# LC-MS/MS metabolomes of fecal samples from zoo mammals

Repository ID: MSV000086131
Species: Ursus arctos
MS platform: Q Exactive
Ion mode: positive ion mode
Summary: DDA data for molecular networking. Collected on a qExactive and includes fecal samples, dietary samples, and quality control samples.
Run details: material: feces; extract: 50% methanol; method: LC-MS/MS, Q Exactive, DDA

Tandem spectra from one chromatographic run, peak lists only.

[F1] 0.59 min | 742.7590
80.9478 (417), 82.9448 (167), 90.9766 (364), 96.9218 (619), 98.9188 (356), 106.9503 (80), 112.8957 (999), 114.8931 (274), 116.8910 (43), 122.9245 (58), 158.9640 (232), 196.8652 (50), 198.8623 (68), 206.8933 (131), 208.8906 (177), 216.9225 (969), 218.9194 (458), 222.8672 (118), 224.8644 (122), 226.8621 (54), 226.9512 (447), 232.8964 (202), 234.8933 (172), 238.8413 (73), 256.8199 (88), 266.8492 (94), 270.7975 (43), 286.7723 (72)

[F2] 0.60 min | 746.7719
80.9478 (293), 82.9450 (117), 90.9766 (27), 96.9218 (999), 98.9189 (183), 112.8956 (686), 114.8930 (411), 196.8656 (80), 198.8624 (137), 200.8597 (64), 206.8934 (86), 208.8908 (84), 212.8379 (112), 214.8363 (35), 216.9233 (20), 222.8672 (70), 232.8952 (50), 254.8238 (128), 256.8209 (286), 258.8174 (204), 260.8154 (55), 264.8531 (22), 266.8494 (30), 268.8461 (34), 270.7974 (238), 272.7942 (177), 316.7758 (24), 376.7329 (21)

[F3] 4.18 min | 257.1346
57.0338 (36), 67.0544 (34), 71.0856 (49), 81.0697 (45), 86.0965 (49), 95.0493 (58), 95.0854 (44), 97.0650 (40), 113.0711 (67), 115.0364 (66), 131.0859 (39), 133.1003 (50), 144.1019 (54), 145.1013 (42), 171.0222 (83), 175.0621 (44), 215.0125 (49), 239.1786 (59), 257.1352 (999)

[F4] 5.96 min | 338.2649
337.2343 (999), 338.2365 (410), 338.2670 (395)

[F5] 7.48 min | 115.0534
56.0498 (130), 58.0654 (999), 87.0916 (670)

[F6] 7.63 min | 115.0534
56.0498 (132), 58.0654 (999), 87.0916 (637)

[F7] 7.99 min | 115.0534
56.0498 (145), 58.0654 (999), 87.0916 (657)

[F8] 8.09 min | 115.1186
56.0498 (127), 58.0654 (999), 87.0916 (596)

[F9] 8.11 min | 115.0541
56.0498 (136), 58.0654 (999), 87.0916 (643)

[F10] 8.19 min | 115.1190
56.0498 (141), 58.0654 (999), 87.0916 (664)

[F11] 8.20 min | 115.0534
56.0498 (121), 58.0654 (999), 87.0916 (655)

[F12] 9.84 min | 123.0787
81.0447 (43), 82.0525 (999), 123.0796 (63)

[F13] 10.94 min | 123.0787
81.0449 (24), 82.0525 (999), 123.0788 (44)

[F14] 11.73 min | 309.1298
90.9765 (268), 158.9642 (108), 220.1142 (30), 309.1307 (999)

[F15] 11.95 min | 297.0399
85.0760 (29), 99.0552 (21), 113.0708 (718), 171.0213 (528), 186.0088 (23), 187.0162 (343), 189.0319 (259), 201.0718 (23), 205.0269 (81), 212.0477 (95), 215.0110 (999), 228.0196 (249), 228.0419 (27), 229.0272 (31), 230.0350 (37), 233.0216 (470), 251.0350 (33), 256.0374 (126), 274.0246 (128)

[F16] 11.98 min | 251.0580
99.0553 (22), 113.0709 (999), 116.9720 (21), 145.9897 (23), 169.0263 (91), 170.9851 (59), 173.0008 (182), 185.0205 (53), 187.0168 (45), 187.0356 (27), 191.0111 (99), 200.9960 (113), 209.8992 (20), 210.0324 (60), 227.9101 (44)

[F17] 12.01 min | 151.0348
69.9933 (36), 78.9986 (140), 82.0135 (66), 87.0038 (100), 88.0040 (999), 97.0093 (537), 100.0240 (166), 108.0559 (312), 110.0084 (51), 110.0198 (22), 110.0579 (26), 111.0199 (969), 113.0706 (226), 113.9636 (45), 115.9638 (302), 116.9715 (37), 118.0345 (36), 119.0632 (699), 120.0252 (25), 128.0189 (200), 131.0717 (23), 133.9743 (177), 138.9796 (164)

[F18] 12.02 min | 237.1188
125.9641 (32), 131.0016 (33), 149.0122 (27), 149.9615 (24), 150.9897 (36), 154.9670 (40), 155.0659 (32), 166.9851 (29), 172.9773 (145), 173.0771 (999), 190.9888 (33), 191.0876 (687), 194.9802 (34), 196.0928 (119), 214.1033 (89)

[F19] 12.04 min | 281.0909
84.9595 (199), 102.9700 (31), 171.0437 (21), 189.0543 (35), 199.0386 (480), 217.0491 (999), 235.0596 (91), 240.0650 (131)

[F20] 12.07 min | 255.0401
113.0709 (58), 169.0271 (21), 170.0246 (999), 186.0194 (144), 188.0351 (222), 191.0125 (31), 204.0300 (49), 211.0510 (60), 214.0132 (288), 232.0248 (269), 255.0401 (54)

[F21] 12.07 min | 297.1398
113.0709 (365), 170.0246 (106), 171.0210 (105), 173.0770 (80), 183.0611 (73), 187.0162 (73), 189.0317 (61), 191.0875 (47), 201.0718 (999), 204.9328 (30), 214.0150 (75), 214.9170 (31), 214.9756 (37), 215.0111 (201), 219.0823 (94), 224.0877 (105), 228.0194 (254), 229.0254 (34), 230.0345 (35), 232.0255 (57), 232.9275 (169), 233.0214 (98), 233.8993 (50), 234.0399 (72), 250.9381 (102), 256.0376 (28), 274.0245 (111), 297.1403 (55)

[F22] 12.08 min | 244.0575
84.9599 (46), 88.9526 (266), 106.9630 (46), 114.9563 (424), 116.9517 (54), 116.9717 (25), 128.9594 (24), 132.9668 (262), 133.9743 (24), 160.9494 (75), 162.9735 (22), 178.9596 (999), 179.9628 (61), 179.9799 (26), 180.9547 (145), 180.9842 (76), 193.0470 (26), 196.9699 (135), 198.9642 (35), 201.9754 (152), 202.0732 (20), 203.0320 (193), 203.0697 (48), 221.0423 (528), 239.0532 (71), 244.0590 (56)

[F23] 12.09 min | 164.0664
56.9651 (21), 82.0138 (364), 100.0243 (999), 115.0866 (268), 118.0348 (289), 121.9576 (65), 123.0402 (156), 123.9548 (33), 131.0016 (74), 132.0494 (53), 140.9724 (29), 141.0522 (57), 149.0121 (123)

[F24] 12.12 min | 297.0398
99.0553 (41), 113.0709 (803), 170.0245 (208), 171.0211 (237), 173.0770 (73), 183.0612 (77), 187.0163 (143), 188.0352 (44), 189.0320 (124), 191.0874 (44), 201.0718 (999), 214.0151 (161), 214.9170 (45), 214.9742 (153), 215.0110 (445), 219.0823 (86), 224.0879 (108), 228.0194 (552), 229.0273 (72), 230.0351 (89), 232.0252 (142), 232.9276 (254), 232.9846 (109), 233.0217 (200), 250.9383 (141), 251.0354 (58), 256.0366 (52), 274.0246 (262)

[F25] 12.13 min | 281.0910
84.9596 (180), 102.9699 (27), 189.0543 (31), 199.0386 (457), 217.0492 (999), 235.0596 (97), 240.0650 (124)

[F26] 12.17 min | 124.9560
60.9579 (385), 72.0090 (173), 81.0143 (999), 83.0602 (97), 90.0195 (676), 99.0248 (62), 102.0219 (41), 104.0301 (21)

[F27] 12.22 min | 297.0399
99.0554 (46), 113.0709 (999), 170.0245 (67), 171.0214 (429), 173.0769 (46), 183.0610 (61), 186.0075 (48), 187.0163 (321), 189.0320 (259), 201.0718 (714), 205.0260 (61), 212.0476 (54), 214.0161 (57), 214.9745 (224), 215.0111 (839), 219.0818 (61), 224.0879 (76), 228.0196 (502), 229.0273 (63), 230.0353 (95), 232.0267 (49), 232.9271 (76), 232.9853 (159), 233.0215 (384), 250.9377 (37), 251.0352 (53), 256.0374 (89), 274.0246 (252)

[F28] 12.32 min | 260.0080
85.0760 (22), 113.0709 (999), 114.0788 (214), 149.0118 (32), 155.0125 (44), 155.9749 (41), 173.0234 (136), 177.0076 (38), 178.9900 (28), 188.0244 (197), 191.0119 (50), 191.0332 (30), 196.8558 (23), 202.0037 (35), 207.8763 (77), 208.0136 (25), 210.9764 (25), 214.0288 (28), 225.8858 (131), 226.8862 (25), 235.8725 (38)

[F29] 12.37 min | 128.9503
77.0012 (35), 84.0148 (53), 85.0068 (979), 86.0063 (999), 88.0756 (150), 93.0202 (47), 94.0120 (244), 95.0115 (200), 97.0153 (66), 101.0709 (30), 108.0223 (57), 109.0221 (44), 111.9682 (465), 122.0191 (57)

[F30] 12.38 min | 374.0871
113.0709 (999), 114.0790 (329), 115.0870 (25), 115.9792 (31), 170.9857 (25), 187.0163 (571), 188.0240 (406), 190.0030 (31), 202.0033 (92), 204.0206 (31), 205.0271 (209), 208.0136 (48), 211.0409 (36), 214.0041 (48), 215.0114 (28), 222.0307 (32), 228.0422 (82), 233.0221 (25), 235.8699 (32), 248.0451 (48), 253.8793 (163), 260.0088 (709), 279.8966 (99), 284.0926 (125), 291.8658 (37), 301.0949 (28), 304.0829 (26), 309.8770 (30)

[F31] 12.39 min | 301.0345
113.0709 (999), 114.0789 (262), 115.9795 (41), 170.9852 (46), 187.0163 (141), 188.0242 (286), 190.0035 (28), 191.0116 (31), 202.0035 (80), 205.0269 (60), 207.8755 (26), 208.0140 (58), 211.0403 (23), 214.0031 (50), 215.0108 (29), 225.8860 (31), 235.8711 (50), 236.8742 (46), 253.8801 (53), 254.8855 (33), 260.0089 (145)

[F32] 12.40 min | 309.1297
56.9294 (21), 113.0711 (95), 115.0865 (37), 136.0616 (33), 137.0676 (33), 141.9590 (37), 183.0116 (35), 192.9112 (25), 202.8950 (346), 203.8961 (92), 220.9058 (999), 221.9060 (325), 222.9046 (39), 225.9111 (35), 238.9163 (205), 239.9164 (35), 243.9226 (143), 262.8824 (31), 302.0193 (24), 309.1310 (690)

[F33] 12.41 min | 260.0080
113.0709 (999), 114.0788 (233), 115.9796 (38), 149.0122 (35), 170.9852 (49), 173.0004 (63), 173.0234 (58), 177.0064 (21), 187.0167 (42), 188.0242 (168), 191.0118 (57), 202.0034 (41), 208.0141 (39), 225.8862 (45)

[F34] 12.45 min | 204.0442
97.0076 (20), 111.9682 (42), 112.9668 (25), 113.9638 (40), 121.9577 (419), 133.0077 (40), 139.9685 (62), 139.9807 (37), 144.0813 (30), 145.0075 (315), 151.0180 (92), 160.0567 (28), 163.0179 (999), 181.0286 (470), 186.0341 (44), 192.1159 (94), 204.0446 (29)

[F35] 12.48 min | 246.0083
113.0711 (136), 114.0783 (45), 115.0866 (46), 128.9508 (229), 131.9743 (58), 146.9613 (169), 148.9764 (43), 166.9875 (97), 176.9718 (999), 180.9553 (129), 180.9840 (49), 186.0085 (607), 187.0105 (52), 193.0035 (525), 194.9826 (374), 195.0718 (180), 203.9045 (100), 204.0190 (479), 204.9663 (74), 204.9826 (373), 205.0220 (56), 205.0566 (156), 217.9982 (52), 222.0296 (459), 222.9930 (923), 223.0665 (600), 228.2322 (51), 246.0087 (106)

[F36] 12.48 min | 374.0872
113.0709 (999), 114.0789 (247), 170.9852 (28), 187.0163 (799), 188.0239 (377), 200.0247 (35), 202.0036 (125), 204.0187 (70), 205.0267 (278), 208.0134 (86), 211.0399 (27), 214.0029 (75), 215.0105 (35), 218.0339 (24), 220.0145 (30), 222.0293 (96), 225.8868 (26), 228.0428 (92), 236.8772 (28), 247.8707 (32), 248.0445 (106), 253.8802 (349), 254.8879 (21), 260.0089 (541), 268.0609 (26), 276.8979 (40), 279.8968 (232), 284.0928 (189)

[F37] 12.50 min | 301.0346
113.0709 (999), 114.0788 (291), 115.9791 (47), 170.9850 (46), 173.0004 (21), 187.0164 (226), 188.0242 (289), 190.0030 (30), 191.0114 (22), 197.8907 (29), 200.0241 (24), 202.0033 (70), 205.0271 (79), 208.0143 (64), 211.0402 (21), 214.0028 (43), 215.0115 (29), 220.0132 (34), 225.8861 (20), 226.8926 (21), 235.8705 (29), 236.8776 (51), 253.8804 (64), 254.8874 (55), 260.0090 (145)

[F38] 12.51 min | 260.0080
113.0709 (999), 114.0788 (194), 149.0126 (64), 170.9849 (43), 173.0001 (71), 173.0237 (47), 177.0068 (72), 187.0165 (51), 188.0242 (177), 191.0114 (62), 202.0033 (35), 208.0141 (43)

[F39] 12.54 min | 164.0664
82.0137 (200), 100.0242 (999), 105.0335 (49), 115.0866 (155), 118.0348 (317), 121.9578 (75), 123.0401 (156), 123.9548 (48), 131.0014 (30), 132.0492 (26), 140.9723 (25), 141.0506 (66), 149.0121 (78)

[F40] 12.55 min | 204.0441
111.9683 (31), 113.9637 (40), 121.9578 (324), 133.0075 (42), 139.9682 (56), 139.9819 (44), 144.0819 (20), 145.0076 (312), 151.0180 (81), 162.0305 (24), 163.0180 (999), 181.0286 (455), 186.0343 (41), 192.1162 (61), 204.0444 (34)

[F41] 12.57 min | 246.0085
88.9683 (36), 113.0708 (163), 116.9515 (66), 128.9508 (182), 131.9745 (44), 146.9614 (164), 166.9879 (106), 174.9923 (34), 176.9717 (793), 180.8879 (34), 180.9556 (75), 186.0084 (553), 187.0113 (78), 193.0031 (441), 194.9827 (263), 195.0719 (94), 203.9033 (121), 204.0189 (433), 204.9658 (56), 204.9826 (419), 205.0211 (90), 205.0558 (173), 217.9982 (88), 222.0296 (398), 222.9930 (999), 223.0665 (395), 227.0351 (40), 246.0093 (102)

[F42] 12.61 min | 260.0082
113.0709 (999), 114.0788 (212), 115.9792 (37), 149.0123 (58), 173.0005 (56), 173.0233 (29), 177.0069 (84), 187.0164 (65), 188.0242 (195), 191.0116 (44), 202.0034 (43), 205.0275 (29), 208.0133 (45)

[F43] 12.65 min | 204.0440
97.0076 (25), 111.9682 (69), 113.0710 (27), 113.9638 (79), 121.9577 (262), 129.9787 (20), 131.9741 (27), 133.0074 (51), 139.9681 (37), 139.9819 (65), 145.0075 (335), 151.0180 (77), 151.0515 (35), 160.0568 (41), 162.0305 (25), 163.0179 (999), 181.0285 (479), 186.0344 (43), 192.1160 (52), 204.0446 (32)

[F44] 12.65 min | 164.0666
82.0137 (211), 100.0242 (999), 105.0334 (49), 115.0865 (174), 118.0348 (336), 121.9578 (66), 123.0401 (144), 123.9548 (40), 131.0016 (41), 132.0493 (25), 141.0508 (65), 149.0121 (86)

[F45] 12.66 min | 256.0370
85.0760 (46), 113.0709 (700), 171.0214 (999), 173.0011 (47), 187.0163 (592), 189.0320 (539), 205.0270 (147), 212.0479 (75), 215.0112 (607), 233.0218 (266), 256.0381 (30)

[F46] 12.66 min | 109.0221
53.9659 (46), 60.9191 (46), 61.9207 (64), 77.0117 (52), 86.0062 (730), 87.0040 (999), 95.0115 (70), 96.0095 (136)

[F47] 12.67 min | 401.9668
113.0708 (203), 171.0216 (213), 187.0165 (158), 189.0321 (128), 215.0112 (999), 233.0217 (589), 256.0378 (100), 264.8719 (93), 282.8829 (51), 304.9518 (58), 308.8072 (54), 336.8040 (23)

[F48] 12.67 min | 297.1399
85.0759 (37), 113.0709 (493), 171.0215 (507), 187.0164 (341), 189.0319 (288), 195.8953 (20), 201.0718 (98), 205.0269 (85), 212.0479 (57), 215.0111 (999), 215.9018 (21), 216.0140 (29), 228.0193 (30), 231.8993 (20), 232.9230 (28), 233.0217 (489), 251.8847 (53), 256.0374 (90), 274.0249 (22)

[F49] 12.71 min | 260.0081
85.0762 (25), 113.0709 (999), 114.0789 (243), 115.9793 (40), 149.0122 (28), 170.9853 (37), 173.0005 (59), 177.0072 (65), 187.0163 (56), 188.0242 (183), 191.0116 (45), 195.0166 (25), 202.0030 (42), 205.0265 (34), 208.0134 (58), 215.0111 (27)

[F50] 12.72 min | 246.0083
113.0709 (95), 113.9638 (25), 128.9505 (52), 131.9742 (29), 132.9820 (29), 146.9615 (56), 166.9875 (32), 176.0243 (21), 176.9718 (311), 180.8881 (28), 186.0085 (259), 187.0113 (35), 193.0031 (158), 194.9823 (144), 195.0716 (25), 203.9040 (204), 204.0190 (190), 204.9057 (28), 204.9825 (407), 205.0205 (38), 205.0565 (29), 217.9985 (29), 222.0295 (175), 222.9323 (25), 222.9930 (999), 223.0295 (24), 223.0665 (102), 246.0088 (104)

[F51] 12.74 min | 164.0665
82.0137 (205), 100.0243 (999), 105.0335 (44), 113.9636 (28), 115.0866 (151), 118.0348 (329), 121.9578 (80), 123.0402 (151), 123.9549 (48), 131.0015 (28), 139.9821 (26), 140.9724 (26), 141.0507 (53), 149.0121 (74)
